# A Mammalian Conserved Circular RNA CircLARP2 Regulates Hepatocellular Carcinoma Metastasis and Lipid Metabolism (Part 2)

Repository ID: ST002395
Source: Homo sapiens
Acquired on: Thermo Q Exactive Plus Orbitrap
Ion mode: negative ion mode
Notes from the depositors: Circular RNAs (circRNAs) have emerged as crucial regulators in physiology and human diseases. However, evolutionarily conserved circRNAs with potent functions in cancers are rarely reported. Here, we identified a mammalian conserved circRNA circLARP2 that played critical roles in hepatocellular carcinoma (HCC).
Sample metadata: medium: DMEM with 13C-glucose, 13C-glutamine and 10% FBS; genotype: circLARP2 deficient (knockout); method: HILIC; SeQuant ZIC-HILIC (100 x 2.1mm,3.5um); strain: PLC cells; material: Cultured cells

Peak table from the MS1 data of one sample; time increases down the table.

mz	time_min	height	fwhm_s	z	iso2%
196.805	0.56	4.3e5	1	-	-
802.816	0.56	4.0e5	2	-	-
138.860	0.56	3.9e5	2	-	-
439.888	0.56	3.4e5	2	-	-
392.895	0.56	3.1e5	1	-	-
433.875	0.56	3.1e5	2	-	-
831.832	0.56	3.1e5	1	-	-
469.872	0.56	2.8e5	2	-	-
200.800	0.56	2.8e5	1	-	-
403.883	0.56	2.8e5	2	-	-
297.900	0.56	2.7e5	1	-	-
870.802	0.56	2.6e5	2	-	-
501.862	0.56	2.5e5	2	-	-
537.859	0.56	2.1e5	2	-	-
507.875	0.56	2.0e5	2	-	-
324.908	0.56	1.9e5	1	-	-
569.850	0.56	1.9e5	1	-	-
152.925	0.56	1.9e5	2	-	-
288.900	0.56	1.8e5	2	-	-
582.881	0.56	1.8e5	1	-	-
464.878	0.56	1.5e5	1	-	-
197.923	0.56	1.4e5	1	-	-
186.929	0.56	1.4e5	1	-	-
172.941	0.56	1.4e5	1	-	-
100.905	0.56	6.7e5	2	-	-
141.895	0.56	6.2e5	1	-	-
865.825	0.56	4.1e5	1	-	-
100.904	0.56	4.0e5	1	-	-
102.902	0.56	3.3e5	2	-	-
899.819	0.56	3.2e5	1	-	-
797.838	0.56	3.0e5	2	-	-
716.841	0.56	2.9e5	2	-	-
967.806	0.56	2.6e5	2	-	-
108.935	0.56	2.0e5	2	-	-
673.834	0.56	1.8e5	2	-	-
143.892	0.56	1.7e5	1	-	-
787.846	0.57	4.4e5	2	1	-
889.827	0.57	3.7e5	2	1	-
923.822	0.57	3.4e5	2	-	-
539.859	0.57	1.7e5	1	-	-
